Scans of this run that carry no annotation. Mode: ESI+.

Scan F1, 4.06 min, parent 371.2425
371.240 / 10000
329.193 / 795
285.009 / 1847
229.143 / 1682
199.133 / 1024
173.117 / 1965
155.106 / 1240
137.096 / 676
129.054 / 583
125.096 / 2976
123.080 / 634
119.086 / 807
109.101 / 6323
107.086 / 1539

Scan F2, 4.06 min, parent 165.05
147.117 / 476
147.080 / 459
141.978 / 6581
139.982 / 522
137.096 / 340
123.080 / 438
121.028 / 10000
119.086 / 623
118.963 / 824
116.966 / 571
109.101 / 370
107.086 / 233
105.070 / 253
105.034 / 195

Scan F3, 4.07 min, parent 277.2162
277.215 / 10000
259.171 / 2412
213.127 / 2623
195.117 / 2331
161.132 / 1937
149.132 / 4182
147.117 / 3569
135.117 / 4797
133.101 / 3317
121.101 / 5763
119.085 / 3037
109.101 / 3283
107.086 / 5348
105.070 / 2920

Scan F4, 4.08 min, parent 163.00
139.982 / 10000
116.966 / 2708
107.086 / 110
105.034 / 1420

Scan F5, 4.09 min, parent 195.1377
195.138 / 10000
177.164 / 1768
177.127 / 4812
159.117 / 6768
151.112 / 1887
149.132 / 6821
135.117 / 8877
135.081 / 1888
133.101 / 7109
131.086 / 3206
121.101 / 3259
121.065 / 1736
117.070 / 2627
107.086 / 5869

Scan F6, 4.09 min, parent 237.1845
155.106 / 2065
151.112 / 10000
145.101 / 2322
143.106 / 1046
133.101 / 3970
127.112 / 7275
125.096 / 994
123.117 / 1220
121.101 / 1068
119.086 / 912
109.101 / 1787
109.065 / 2250
107.086 / 2191
105.070 / 1305

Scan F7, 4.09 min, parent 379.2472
379.246 / 1820
209.117 / 10000
191.106 / 997
183.138 / 1687
163.111 / 1128
149.096 / 964
147.116 / 1058
135.117 / 859
127.112 / 924
125.096 / 1166
125.059 / 1113
123.081 / 1145
121.101 / 1472
107.086 / 1237

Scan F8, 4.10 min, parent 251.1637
251.162 / 10000
233.153 / 7134
175.111 / 4365
173.132 / 4993
163.112 / 4094
147.117 / 7646
145.101 / 4771
137.096 / 4670
133.101 / 6768
121.101 / 6577
119.086 / 5537
109.101 / 6143
107.086 / 6069
105.070 / 5342

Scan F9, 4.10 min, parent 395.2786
221.153 / 2458
209.153 / 3645
193.158 / 2072
191.143 / 2566
189.127 / 3452
165.127 / 3381
155.106 / 4482
149.096 / 2177
133.101 / 2122
127.112 / 5229
125.096 / 10000
123.080 / 2113
109.101 / 2189
107.086 / 2761

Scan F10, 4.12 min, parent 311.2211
293.210 / 10000
275.200 / 7607
179.106 / 2817
177.127 / 3406
163.111 / 3149
155.106 / 4294
151.112 / 4043
139.112 / 6636
137.096 / 3345
133.101 / 3289
125.096 / 3894
119.086 / 2866
109.101 / 5781
107.086 / 3560

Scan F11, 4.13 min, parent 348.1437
173.117 / 602
165.054 / 10000
155.107 / 392
149.060 / 7759
121.028 / 1710
109.101 / 359
105.034 / 789

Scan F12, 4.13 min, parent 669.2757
669.269 / 1394
609.249 / 6973
549.230 / 10000
549.148 / 565
489.210 / 6245
429.187 / 3350
369.168 / 1530
287.165 / 692
227.143 / 3374
169.100 / 2462
141.069 / 487
131.086 / 479
129.070 / 488
111.081 / 457

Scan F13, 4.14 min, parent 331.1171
165.054 / 10000
149.060 / 7300
121.028 / 3523
105.034 / 1188

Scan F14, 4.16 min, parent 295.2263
277.216 / 3037
209.117 / 10000
191.106 / 2032
181.122 / 1754
163.111 / 2148
151.112 / 1415
135.117 / 2330
133.101 / 1353
127.112 / 2651
125.096 / 1591
125.060 / 2505
121.101 / 3159
109.101 / 1770
107.086 / 2245

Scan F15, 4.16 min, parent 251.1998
251.200 / 10000
233.189 / 4275
233.153 / 3135
215.179 / 3735
147.117 / 5825
145.101 / 3938
135.117 / 4451
133.101 / 5508
123.117 / 3093
121.101 / 5693
119.086 / 3928
109.101 / 8394
107.086 / 4883
105.070 / 2947

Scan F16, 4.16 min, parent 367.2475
349.198 / 3979
275.201 / 10000
163.111 / 4082
151.111 / 3683
149.096 / 5490
147.116 / 4542
133.101 / 5695
125.096 / 6670
123.080 / 4043
119.086 / 4432
109.101 / 4452
109.065 / 4160
107.086 / 6807
105.070 / 4300

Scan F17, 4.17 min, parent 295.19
277.216 / 2732
209.117 / 10000
191.106 / 2174
181.122 / 1702
177.163 / 1572
163.112 / 1896
149.132 / 1187
135.117 / 1946
127.112 / 2312
125.096 / 1603
125.060 / 2236
121.101 / 3105
109.101 / 1469
107.086 / 2151

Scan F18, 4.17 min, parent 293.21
293.210 / 4666
275.200 / 10000
257.190 / 4749
177.127 / 2634
163.112 / 2839
151.112 / 3921
149.096 / 3777
133.101 / 2489
127.112 / 2651
123.080 / 2546
123.042 / 2744
121.101 / 2159
109.101 / 2971
107.086 / 2666

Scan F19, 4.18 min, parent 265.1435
265.141 / 1500
247.133 / 3726
205.122 / 3145
187.111 / 3904
165.091 / 1788
147.080 / 1644
137.096 / 1337
135.080 / 10000
127.112 / 1721
123.080 / 1552
119.086 / 1882
109.065 / 1804
107.086 / 1671
101.060 / 1641

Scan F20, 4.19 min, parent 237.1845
155.106 / 2107
151.112 / 10000
145.101 / 2358
143.107 / 978
133.101 / 3865
127.112 / 7476
125.096 / 974
123.117 / 1426
121.101 / 1185
119.086 / 817
109.101 / 955
109.065 / 2227
107.086 / 1809
105.070 / 1056

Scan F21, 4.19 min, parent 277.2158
277.215 / 10000
259.205 / 2172
161.132 / 1752
159.117 / 1788
149.132 / 5353
147.117 / 2440
135.117 / 7504
133.101 / 3047
125.096 / 1980
121.101 / 6379
119.086 / 2407
109.101 / 2817
107.086 / 5772
105.070 / 1936

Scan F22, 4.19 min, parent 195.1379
195.138 / 9614
177.163 / 6079
177.127 / 5142
159.117 / 8223
151.111 / 4307
149.132 / 8291
135.117 / 10000
133.101 / 7256
131.086 / 3877
121.101 / 6646
117.070 / 3459
107.086 / 9072
105.070 / 2661
101.060 / 3342

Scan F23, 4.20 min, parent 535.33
535.329 / 10000
517.317 / 559
477.284 / 1682
461.249 / 573
419.240 / 3801
393.224 / 1713
335.183 / 1055
319.151 / 766
309.166 / 751
251.125 / 414
249.146 / 488
149.096 / 424
133.101 / 426
125.096 / 535

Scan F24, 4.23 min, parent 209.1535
209.153 / 10000
191.143 / 2092
173.132 / 1917
153.091 / 3162
151.111 / 4648
149.132 / 2311
149.060 / 2737
135.080 / 1552
133.101 / 3350
125.060 / 1683
123.081 / 3657
121.101 / 1909
121.065 / 1823
107.086 / 2769

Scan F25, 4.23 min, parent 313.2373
277.216 / 10000
189.112 / 3728
147.117 / 5005
139.112 / 4287
137.096 / 5005
135.117 / 5483
133.101 / 4526
125.096 / 9580
123.080 / 4058
121.101 / 9248
119.086 / 4756
113.096 / 5381
109.101 / 8457
107.086 / 5679

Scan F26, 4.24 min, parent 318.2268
283.190 / 137
277.142 / 111
265.179 / 208
237.184 / 164
167.107 / 152
143.106 / 5835
141.091 / 378
135.044 / 119
127.076 / 107
125.096 / 10000
123.080 / 186
113.096 / 846
109.102 / 194
107.086 / 4917

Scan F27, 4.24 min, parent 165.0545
165.054 / 10000
147.117 / 180
147.081 / 214
141.978 / 2942
139.982 / 248
137.096 / 151
123.080 / 182
121.101 / 136
121.028 / 5215
119.086 / 234
118.963 / 343
116.966 / 266
111.044 / 215
105.070 / 149

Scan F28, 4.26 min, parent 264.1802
247.154 / 225
246.121 / 128
201.149 / 150
191.838 / 112
191.091 / 598
173.081 / 1346
155.070 / 112
145.086 / 10000
135.029 / 1114
134.105 / 131
117.018 / 200
111.081 / 131
109.065 / 183
107.034 / 136

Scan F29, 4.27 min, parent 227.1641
209.153 / 6138
191.143 / 2962
189.112 / 4722
153.091 / 1891
151.111 / 5428
149.132 / 2617
133.101 / 2540
127.112 / 2528
125.096 / 10000
123.080 / 4877
121.101 / 2137
111.081 / 1723
109.101 / 9421
107.086 / 4449

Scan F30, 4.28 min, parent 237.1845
237.185 / 840
155.107 / 2058
151.112 / 10000
145.101 / 2374
143.107 / 1053
133.101 / 3640
127.112 / 6943
125.096 / 1157
123.117 / 1322
121.101 / 1097
109.101 / 1821
109.065 / 2047
107.086 / 2297
105.070 / 1197

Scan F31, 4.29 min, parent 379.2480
379.246 / 6846
209.117 / 10000
191.107 / 1871
149.096 / 1816
147.117 / 2126
145.101 / 1414
133.101 / 2039
127.112 / 1649
125.096 / 2299
125.060 / 1420
121.101 / 2296
119.086 / 1528
109.101 / 2006
107.086 / 1774

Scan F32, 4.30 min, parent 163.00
139.982 / 10000
116.966 / 2417
105.034 / 1708

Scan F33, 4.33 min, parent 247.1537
218.894 / 473
210.079 / 496
207.251 / 491
173.081 / 719
156.904 / 497
155.070 / 4475
145.086 / 10000
135.029 / 4321
117.018 / 2827
115.963 / 462
107.034 / 762
105.091 / 421

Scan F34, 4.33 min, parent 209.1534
209.153 / 10000
191.143 / 5269
173.132 / 3435
153.091 / 1920
151.112 / 3079
149.132 / 2546
149.060 / 1871
133.101 / 4407
131.085 / 2078
123.080 / 4358
121.101 / 2710
121.065 / 1510
109.101 / 1930
107.086 / 3354

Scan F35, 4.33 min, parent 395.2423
395.244 / 10000
249.146 / 2996
209.117 / 3452
189.127 / 2233
165.128 / 2446
155.106 / 3267
149.096 / 2478
133.101 / 2600
127.112 / 4104
125.096 / 7764
123.080 / 2917
109.101 / 3279
109.065 / 2426
107.086 / 3970

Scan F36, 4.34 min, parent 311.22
311.219 / 7158
293.210 / 6392
275.200 / 9478
219.054 / 4968
209.117 / 4031
165.127 / 3992
155.106 / 6953
149.096 / 4084
147.117 / 3547
127.112 / 10000
125.096 / 4475
121.101 / 3901
109.101 / 5205
107.086 / 4333

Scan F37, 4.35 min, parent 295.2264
277.216 / 7900
177.164 / 6260
151.112 / 2893
149.132 / 3618
147.117 / 2866
137.096 / 4592
135.117 / 4763
133.101 / 4360
125.096 / 7983
123.080 / 4160
121.101 / 8525
119.086 / 3789
109.101 / 4226
107.086 / 10000

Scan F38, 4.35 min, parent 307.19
307.188 / 10000
289.180 / 6641
271.169 / 1865
261.185 / 3125
243.174 / 2196
207.102 / 2101
205.122 / 2688
191.106 / 9980
179.106 / 1467
177.091 / 1873
157.086 / 1589
121.065 / 1346
111.081 / 1758
107.086 / 1433

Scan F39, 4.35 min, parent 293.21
293.211 / 8320
275.200 / 10000
223.133 / 4321
177.127 / 4045
163.111 / 5107
151.112 / 6123
149.096 / 6196
147.116 / 3127
137.096 / 3743
133.101 / 3730
125.096 / 3545
123.081 / 3013
121.101 / 3027
107.086 / 4248

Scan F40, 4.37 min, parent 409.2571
409.259 / 10000
155.107 / 651
149.096 / 643
147.117 / 775
145.101 / 643
133.101 / 681
127.112 / 773
125.096 / 2075
121.065 / 652
119.086 / 820
109.102 / 908
109.065 / 933
107.086 / 1153
105.070 / 880

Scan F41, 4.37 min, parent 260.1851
243.159 / 799
219.047 / 176
207.173 / 162
197.950 / 150
173.081 / 6992
155.070 / 4426
137.060 / 10000
127.075 / 7363
111.044 / 233
109.065 / 1901
104.107 / 196

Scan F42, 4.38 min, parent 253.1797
235.169 / 6489
217.194 / 3997
199.148 / 3181
189.164 / 3149
175.147 / 4321
159.117 / 3540
147.116 / 3738
135.117 / 3015
133.102 / 8032
121.101 / 10000
119.086 / 3713
109.101 / 5449
107.086 / 5737
105.070 / 3892

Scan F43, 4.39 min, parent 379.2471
379.247 / 6748
209.117 / 10000
167.106 / 2052
165.127 / 1796
147.117 / 2227
145.101 / 1842
135.117 / 1777
133.101 / 2141
127.112 / 2395
125.096 / 3088
121.101 / 3496
119.086 / 1782
109.101 / 2572
107.086 / 2066

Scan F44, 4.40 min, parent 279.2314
279.231 / 6851
261.221 / 3096
173.132 / 2668
149.132 / 3608
149.023 / 3599
147.117 / 2959
137.132 / 3870
135.117 / 5488
133.101 / 3303
123.117 / 5425
121.101 / 5381
113.096 / 3943
109.101 / 10000
107.086 / 4336

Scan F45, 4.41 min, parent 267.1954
267.195 / 6450
249.184 / 10000
249.148 / 2017
209.118 / 2085
209.060 / 2012
163.075 / 2747
147.117 / 2437
137.096 / 3928
133.101 / 2120
123.081 / 4111
121.101 / 2671
109.065 / 2295
107.086 / 2573
105.034 / 1965

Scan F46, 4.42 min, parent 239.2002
221.190 / 1318
211.205 / 10000
203.179 / 2925
147.117 / 1393
137.132 / 1208
137.096 / 1063
133.101 / 1855
123.117 / 2294
123.080 / 1649
121.101 / 1342
119.086 / 1403
109.101 / 4636
107.086 / 1088
105.034 / 1498

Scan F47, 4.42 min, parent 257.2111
221.190 / 976
211.205 / 10000
203.179 / 2106
151.075 / 1422
147.117 / 998
141.091 / 3423
137.132 / 806
133.101 / 1238
123.117 / 1439
123.080 / 5186
121.101 / 1091
119.086 / 1004
109.102 / 2510
107.085 / 878

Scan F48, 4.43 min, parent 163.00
145.065 / 100
139.982 / 10000
116.966 / 2494
105.034 / 1858

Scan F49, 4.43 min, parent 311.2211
311.219 / 4001
293.211 / 10000
275.200 / 8877
163.112 / 3779
155.107 / 4978
149.096 / 3142
139.112 / 5903
137.096 / 3110
133.101 / 3159
127.112 / 3484
125.096 / 4534
121.101 / 4033
109.101 / 8101
107.086 / 3320

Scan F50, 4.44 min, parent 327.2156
291.195 / 10000
273.184 / 7378
263.200 / 7861
245.189 / 7007
227.179 / 3674
193.122 / 4678
147.117 / 3843
139.112 / 4602
135.117 / 3652
125.096 / 4463
123.081 / 4265
121.101 / 4485
109.101 / 3660
107.086 / 4624

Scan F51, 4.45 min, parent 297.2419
279.231 / 5391
261.221 / 5776
243.210 / 3770
233.226 / 4487
163.112 / 2656
149.132 / 7788
137.132 / 3005
135.117 / 10000
127.112 / 7314
123.117 / 3621
121.101 / 9849
111.081 / 3196
109.101 / 9233
107.086 / 5923

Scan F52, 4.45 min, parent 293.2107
293.211 / 5596
275.200 / 10000
177.127 / 3782
163.111 / 6592
151.112 / 5825
149.096 / 6167
147.117 / 3877
133.101 / 4194
121.101 / 2976
119.086 / 3684
109.101 / 2944
107.086 / 4690
107.049 / 4299
105.070 / 2959

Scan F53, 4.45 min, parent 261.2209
261.221 / 10000
243.210 / 4094
175.148 / 1143
163.112 / 4248
161.132 / 1256
159.117 / 999
149.132 / 1256
149.023 / 937
147.117 / 1322
145.101 / 1035
135.117 / 1506
133.101 / 1159
121.101 / 1825
109.101 / 1180

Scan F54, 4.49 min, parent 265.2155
265.216 / 9131
247.205 / 1831
173.132 / 2499
159.117 / 1554
149.132 / 2434
149.096 / 1432
145.101 / 1519
137.132 / 1807
135.117 / 2418
123.117 / 10000
121.101 / 2346
119.086 / 1328
109.101 / 6851
107.086 / 2302

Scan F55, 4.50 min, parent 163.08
139.982 / 10000
116.966 / 2330
105.034 / 2529

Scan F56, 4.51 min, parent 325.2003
325.197 / 1625
289.179 / 2778
193.122 / 10000
179.106 / 3955
163.112 / 2061
155.107 / 1589
151.075 / 4165
149.096 / 1755
137.096 / 2568
125.096 / 1455
123.081 / 1519
119.086 / 1555
109.101 / 2295
107.086 / 1777

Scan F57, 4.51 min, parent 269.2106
251.201 / 1918
233.190 / 3782
215.180 / 2966
205.195 / 3765
163.148 / 2063
159.117 / 2532
149.132 / 3591
147.117 / 2080
135.117 / 5625
123.117 / 3823
121.101 / 10000
111.044 / 2120
109.101 / 6025
107.086 / 6348

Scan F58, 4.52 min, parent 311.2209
293.211 / 9595
275.200 / 8564
247.205 / 4075
181.122 / 8433
163.112 / 4717
155.106 / 8164
139.075 / 6528
137.096 / 4373
133.101 / 4312
127.112 / 5576
121.101 / 6338
119.085 / 5049
109.101 / 10000
107.086 / 5610

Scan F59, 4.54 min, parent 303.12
303.119 / 2966
280.102 / 3682
257.086 / 10000
237.060 / 445
231.210 / 236
211.044 / 485
209.029 / 465
197.029 / 471
183.013 / 2139
139.982 / 249
133.101 / 250
119.086 / 400
116.966 / 1577
109.102 / 793

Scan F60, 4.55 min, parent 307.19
307.188 / 10000
289.179 / 7793
271.169 / 2264
261.185 / 5469
243.174 / 3215
179.106 / 2710
163.112 / 2408
145.101 / 2206
137.096 / 1871
135.080 / 2144
123.081 / 1912
109.101 / 2524
107.086 / 2103
105.070 / 2146

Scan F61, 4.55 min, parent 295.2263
277.216 / 10000
249.221 / 3196
221.117 / 4326
165.127 / 3728
151.112 / 6875
147.117 / 3604
137.096 / 8042
135.117 / 3884
133.101 / 5752
125.096 / 4434
121.101 / 5454
119.086 / 4011
109.101 / 6157
107.086 / 5562

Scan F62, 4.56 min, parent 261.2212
261.221 / 10000
243.210 / 5322
177.127 / 1202
173.133 / 1235
163.111 / 1725
161.132 / 2681
159.117 / 1108
149.096 / 4900
147.117 / 1761
145.101 / 1190
135.117 / 1733
133.101 / 1991
121.101 / 2676
107.086 / 1148

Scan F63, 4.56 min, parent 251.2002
251.200 / 4436
233.190 / 4717
215.179 / 3784
205.195 / 3760
165.127 / 4749
149.133 / 3037
147.117 / 3164
135.117 / 7759
133.101 / 2686
123.117 / 4087
121.101 / 10000
119.086 / 2874
109.101 / 5068
107.086 / 5884

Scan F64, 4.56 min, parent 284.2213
284.222 / 7749
266.211 / 4524
256.227 / 10000
251.118 / 125
248.201 / 346
238.216 / 1683
155.106 / 131
154.122 / 103
140.107 / 101
137.096 / 341
130.123 / 421
112.112 / 435
109.101 / 199

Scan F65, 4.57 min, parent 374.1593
333.151 / 111
241.143 / 126
223.133 / 101
191.070 / 8345
185.027 / 107
155.107 / 104
151.111 / 106
149.060 / 10000
147.044 / 1110
133.101 / 123
127.075 / 111
123.081 / 114
109.102 / 128
105.034 / 1177

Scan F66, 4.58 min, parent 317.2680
263.235 / 6851
245.227 / 9464
189.164 / 4425
165.127 / 4455
161.132 / 6540
149.132 / 5229
147.116 / 6808
135.117 / 6138
133.101 / 6756
123.117 / 4944
121.101 / 5147
111.117 / 9014
109.101 / 10000
107.086 / 5766

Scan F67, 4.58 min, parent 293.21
293.210 / 10000
275.200 / 7104
223.133 / 3098
163.112 / 5146
151.112 / 5933
149.096 / 4189
147.117 / 2769
137.096 / 6133
135.117 / 2922
133.101 / 2854
123.081 / 2773
121.101 / 2913
119.086 / 3047
107.086 / 3965

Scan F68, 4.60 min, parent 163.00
139.982 / 10000
116.966 / 2429
105.034 / 3804

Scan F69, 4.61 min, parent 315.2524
279.231 / 10000
243.210 / 2764
149.132 / 3953
149.060 / 3389
147.117 / 4348
137.132 / 4224
135.117 / 4331
133.101 / 3650
125.096 / 4932
123.117 / 4956
121.101 / 5327
113.096 / 4185
109.101 / 9541
107.086 / 4531

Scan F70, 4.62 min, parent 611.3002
611.301 / 10000
451.226 / 163
437.214 / 2678
423.197 / 5034
409.214 / 181
401.213 / 185
367.209 / 163
249.108 / 324
227.127 / 1272
213.112 / 565
211.094 / 3152
197.078 / 1458
189.112 / 326
125.097 / 356

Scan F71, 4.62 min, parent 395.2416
395.240 / 7529
209.117 / 3391
165.128 / 3777
163.111 / 3308
155.107 / 3374
149.096 / 3098
147.116 / 2747
133.101 / 3083
127.112 / 3528
125.096 / 10000
123.080 / 2964
109.101 / 3621
109.065 / 3118
107.086 / 3657

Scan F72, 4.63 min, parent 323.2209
323.219 / 10000
305.210 / 3872
287.199 / 3069
277.216 / 3589
207.138 / 9028
189.127 / 2878
153.091 / 9775
137.096 / 3521
125.096 / 2852
121.101 / 3064
119.086 / 3357
111.081 / 2544
109.101 / 4116
107.086 / 4536

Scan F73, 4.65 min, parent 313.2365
295.226 / 5762
277.216 / 10000
268.264 / 2367
165.127 / 2097
155.070 / 2263
149.059 / 3091
147.117 / 3669
135.117 / 2341
133.101 / 2272
123.117 / 2124
121.101 / 2676
119.086 / 3687
109.101 / 3079
105.070 / 2050

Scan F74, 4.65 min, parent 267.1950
267.197 / 735
249.184 / 833
221.189 / 608
151.112 / 692
151.039 / 872
147.117 / 694
137.096 / 617
133.101 / 760
125.096 / 10000
123.081 / 548
121.101 / 582
119.086 / 527
109.101 / 770
107.086 / 4077

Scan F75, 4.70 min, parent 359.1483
277.217 / 135
179.070 / 10000
163.075 / 7891
125.096 / 162
121.029 / 7856
109.101 / 136
107.086 / 130
107.049 / 228
105.034 / 5264

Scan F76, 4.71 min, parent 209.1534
209.153 / 10000
191.179 / 2159
191.143 / 1663
173.132 / 2141
153.091 / 1550
151.111 / 4136
149.132 / 2944
135.117 / 3293
133.101 / 3010
123.117 / 1648
123.081 / 4658
121.101 / 3398
109.101 / 3711
107.086 / 3213

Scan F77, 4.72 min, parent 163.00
145.065 / 132
139.982 / 10000
116.966 / 2142
107.086 / 102
105.034 / 8120

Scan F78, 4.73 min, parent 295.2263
295.226 / 7925
277.216 / 10000
259.205 / 1246
165.127 / 5767
161.132 / 1196
151.112 / 2544
147.117 / 1571
133.101 / 1477
125.096 / 1477
121.101 / 1290
119.086 / 1123
113.096 / 2434
109.101 / 2041
107.086 / 1929

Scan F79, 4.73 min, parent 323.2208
323.220 / 1995
305.210 / 2234
277.215 / 4492
259.169 / 2896
207.137 / 2600
185.096 / 2440
177.091 / 3958
176.083 / 10000
167.143 / 4988
153.091 / 2903
151.075 / 6382
147.080 / 2896
133.065 / 5234
107.049 / 4446

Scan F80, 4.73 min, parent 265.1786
265.179 / 10000
219.174 / 976
209.117 / 1742
205.195 / 1740
191.106 / 958
177.091 / 553
163.111 / 685
149.096 / 641
135.117 / 659
135.081 / 640
135.044 / 605
121.101 / 862
109.101 / 836
107.086 / 849

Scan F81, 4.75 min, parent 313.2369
295.226 / 10000
277.216 / 8452
259.205 / 778
165.127 / 3030
151.112 / 1318
147.117 / 867
135.117 / 593
133.101 / 1577
125.096 / 1042
121.101 / 715
119.085 / 618
113.096 / 1353
109.101 / 1466
107.086 / 1046

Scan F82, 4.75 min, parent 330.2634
277.216 / 6187
173.117 / 4910
155.106 / 6289
149.132 / 3591
147.117 / 3596
139.112 / 4851
135.117 / 4106
133.101 / 3799
125.096 / 3604
121.101 / 5347
119.086 / 4143
109.101 / 10000
107.086 / 5146
105.070 / 3403

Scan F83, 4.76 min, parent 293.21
293.211 / 10000
275.200 / 5708
247.205 / 6294
229.195 / 3928
205.195 / 3384
163.112 / 3875
151.112 / 4658
149.096 / 5063
135.117 / 2969
135.080 / 4070
121.101 / 3567
119.086 / 2888
109.101 / 2815
107.086 / 3794

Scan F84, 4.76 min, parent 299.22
281.211 / 10000
263.200 / 8164
163.075 / 3618
151.112 / 2888
147.117 / 1084
137.096 / 1300
135.117 / 736
133.101 / 1081
125.096 / 790
121.101 / 900
119.086 / 765
109.101 / 1677
107.086 / 902
105.034 / 3718

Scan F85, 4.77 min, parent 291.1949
291.194 / 10000
273.185 / 3245
245.190 / 4487
207.138 / 5591
189.127 / 1842
187.112 / 1708
179.106 / 1783
165.091 / 1870
163.112 / 3127
145.101 / 1981
137.096 / 3726
121.101 / 1589
119.086 / 2164
109.101 / 2539

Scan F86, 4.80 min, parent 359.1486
179.070 / 10000
163.075 / 8916
149.060 / 122
135.081 / 109
121.101 / 126
121.029 / 8389
111.044 / 121
107.086 / 135
107.050 / 213
105.034 / 6846

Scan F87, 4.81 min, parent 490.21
476.109 / 669
475.106 / 8232
389.089 / 413
371.080 / 3113
351.184 / 324
345.064 / 512
334.095 / 7236
327.053 / 388
273.077 / 598
267.054 / 1263
197.012 / 1160
150.063 / 348
149.060 / 10000
105.034 / 8789

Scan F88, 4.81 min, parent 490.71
476.109 / 927
475.106 / 8081
389.090 / 406
371.080 / 3176
345.064 / 477
334.096 / 6289
327.053 / 304
285.064 / 323
273.077 / 517
267.053 / 1254
197.012 / 955
150.063 / 440
149.060 / 10000
105.034 / 8218

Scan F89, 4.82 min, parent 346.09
291.034 / 1844
290.038 / 130
273.023 / 1743
272.029 / 140
261.023 / 234
248.010 / 158
247.008 / 2891
246.012 / 262
220.992 / 1172
150.063 / 232
149.060 / 5542
116.966 / 196
106.037 / 381
105.034 / 10000

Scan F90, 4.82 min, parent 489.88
475.106 / 8735
421.154 / 381
389.091 / 471
371.080 / 3442
345.064 / 511
334.096 / 8267
327.052 / 442
285.064 / 487
273.076 / 699
267.053 / 1262
229.075 / 447
197.012 / 1196
149.060 / 10000
105.034 / 9521

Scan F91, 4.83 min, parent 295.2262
295.226 / 6953
277.216 / 9463
179.143 / 10000
165.127 / 3081
151.112 / 5190
147.117 / 3982
135.117 / 4065
133.101 / 4722
125.096 / 4004
121.101 / 3425
119.086 / 3726
109.101 / 4126
107.086 / 6602
105.070 / 3301

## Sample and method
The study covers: Homo sapiens, Felis catus
Acquired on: qExactive
Preparation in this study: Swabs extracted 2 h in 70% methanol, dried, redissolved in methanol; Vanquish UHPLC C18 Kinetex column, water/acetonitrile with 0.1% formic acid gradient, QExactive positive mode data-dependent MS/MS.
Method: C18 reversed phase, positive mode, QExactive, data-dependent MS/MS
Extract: 70% methanol swab extract
Dataset: Fermentation Festival Samples GNPS
Tags: Fermentation
